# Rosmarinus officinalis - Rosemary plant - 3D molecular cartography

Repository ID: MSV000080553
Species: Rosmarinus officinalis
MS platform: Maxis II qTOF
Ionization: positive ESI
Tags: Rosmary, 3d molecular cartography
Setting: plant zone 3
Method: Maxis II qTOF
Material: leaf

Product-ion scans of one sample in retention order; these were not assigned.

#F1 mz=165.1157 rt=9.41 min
107.0625 (6.04) 124.0709 (6.50) 124.0886 (23.95) 137.0765 (4.56) 148.0865 (7.53) 165.1138 (100.00)

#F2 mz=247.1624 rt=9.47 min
124.0870 (100.00) 148.0861 (14.20) 164.1166 (2.71) 165.1163 (5.91) 189.1095 (4.56) 202.2474 (2.18) 206.1382 (4.75) 206.1819 (1.65) 230.1450 (1.21) 232.0640 (1.94)
247.1631 (11.05)

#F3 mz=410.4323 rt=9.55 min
95.0818 (12.32) 165.9266 (11.21) 214.2047 (15.12) 410.4380 (100.00)

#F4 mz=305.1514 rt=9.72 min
305.1618 (100.00) 305.2037 (27.37) 305.2732 (16.20)

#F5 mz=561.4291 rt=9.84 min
151.0746 (23.27) 261.1855 (58.13) 267.1436 (36.05) 275.2031 (75.58) 285.1455 (61.63) 412.0703 (19.76) 423.3007 (100.00) 485.3494 (54.66)

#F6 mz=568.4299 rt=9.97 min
91.0498 (16.56) 107.0837 (10.85) 119.0873 (6.02) 123.1191 (16.26) 135.1223 (14.76) 145.0957 (10.24) 157.1065 (18.98) 173.1314 (19.89) 175.1409 (17.47) 177.1726 (15.06)
181.1025 (17.47) 183.1199 (15.36) 185.1350 (18.98) 215.1827 (13.85) 251.1774 (15.36) 321.2140 (5.12) 401.3020 (37.65) 428.3567 (4.82) 476.3593 (33.42) 568.4277 (100.00)

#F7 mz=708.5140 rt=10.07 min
307.1099 (1.61) 327.0769 (6.06) 364.1798 (2.09) 383.1440 (20.28) 439.2000 (24.24) 440.2040 (3.44) 495.2654 (25.54) 495.3260 (1.61) 545.0187 (1.92) 549.2643 (1.66)
551.3269 (49.78) 551.3769 (1.92) 552.3342 (1.83) 555.1036 (1.53) 605.3877 (1.61) 607.3864 (30.79) 608.4019 (3.31) 663.4532 (100.00) 663.5953 (2.79) 664.4612 (15.26)
664.5584 (2.27) 708.5126 (70.65)

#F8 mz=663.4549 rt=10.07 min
133.1029 (8.11) 233.0318 (6.97) 251.0478 (18.38) 327.0757 (47.66) 343.9816 (4.44) 383.1359 (67.58) 397.7629 (3.30) 438.7574 (4.44) 439.2003 (83.79) 439.2405 (5.83)
440.2077 (4.94) 449.4570 (5.58) 493.8538 (3.93) 495.2662 (84.03) 496.2645 (3.55) 551.3248 (51.71) 552.3287 (11.79) 554.8273 (4.44) 607.3896 (40.19) 608.2770 (3.30)
608.4225 (12.42) 663.4526 (100.00)

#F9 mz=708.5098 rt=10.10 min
201.2188 (3.30) 251.0433 (2.92) 327.0767 (28.56) 328.0736 (4.02) 383.1424 (25.81) 439.2015 (30.98) 440.2029 (4.13) 495.2693 (39.62) 496.2757 (8.81) 505.5913 (3.25)
511.1269 (3.08) 551.3225 (39.97) 551.4805 (4.07) 552.2604 (2.81) 552.3428 (4.79) 607.3878 (28.52) 608.3828 (7.98) 662.2906 (2.64) 663.4505 (100.00) 663.5159 (6.22)
664.4479 (11.40) 708.5030 (84.13)

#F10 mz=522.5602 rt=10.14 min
281.2638 (100.00) 326.3404 (79.73)

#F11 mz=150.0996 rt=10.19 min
108.9049 (100.00) 133.0838 (78.66)

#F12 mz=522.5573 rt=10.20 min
270.3166 (100.00) 333.0323 (60.55) 409.0876 (39.48) 515.0081 (86.87)

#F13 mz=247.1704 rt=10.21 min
124.0863 (100.00) 148.0897 (10.35) 189.1169 (4.14) 214.8772 (6.78) 230.1319 (5.86)

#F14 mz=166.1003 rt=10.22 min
106.9016 (6.83) 113.0702 (4.27) 124.0856 (100.00) 124.8377 (2.13) 125.0695 (24.33) 125.1025 (16.51) 147.9263 (5.97)

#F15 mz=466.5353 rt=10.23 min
374.0830 (6.06) 374.4253 (9.43) 464.5428 (5.39) 466.5306 (100.00)

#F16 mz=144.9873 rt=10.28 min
103.9555 (15.60) 121.9661 (100.00) 131.9623 (34.62)

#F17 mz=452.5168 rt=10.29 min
446.6508 (11.68) 450.1405 (14.39) 452.5188 (100.00)

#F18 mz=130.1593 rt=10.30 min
70.9077 (5.65) 71.0618 (1.55) 130.1582 (100.00)

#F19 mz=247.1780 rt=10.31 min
124.0862 (100.00) 125.0921 (6.44) 125.9965 (3.04) 205.0995 (5.27) 206.1332 (11.24)

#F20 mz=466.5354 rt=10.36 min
214.2467 (10.34) 466.5341 (100.00)

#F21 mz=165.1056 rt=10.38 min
84.0421 (31.91) 124.0889 (100.00) 125.9739 (27.66) 148.1111 (68.09)

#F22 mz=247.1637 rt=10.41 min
124.0882 (100.00) 126.0608 (3.85) 148.0913 (11.68) 165.1039 (5.84) 247.1635 (32.37)
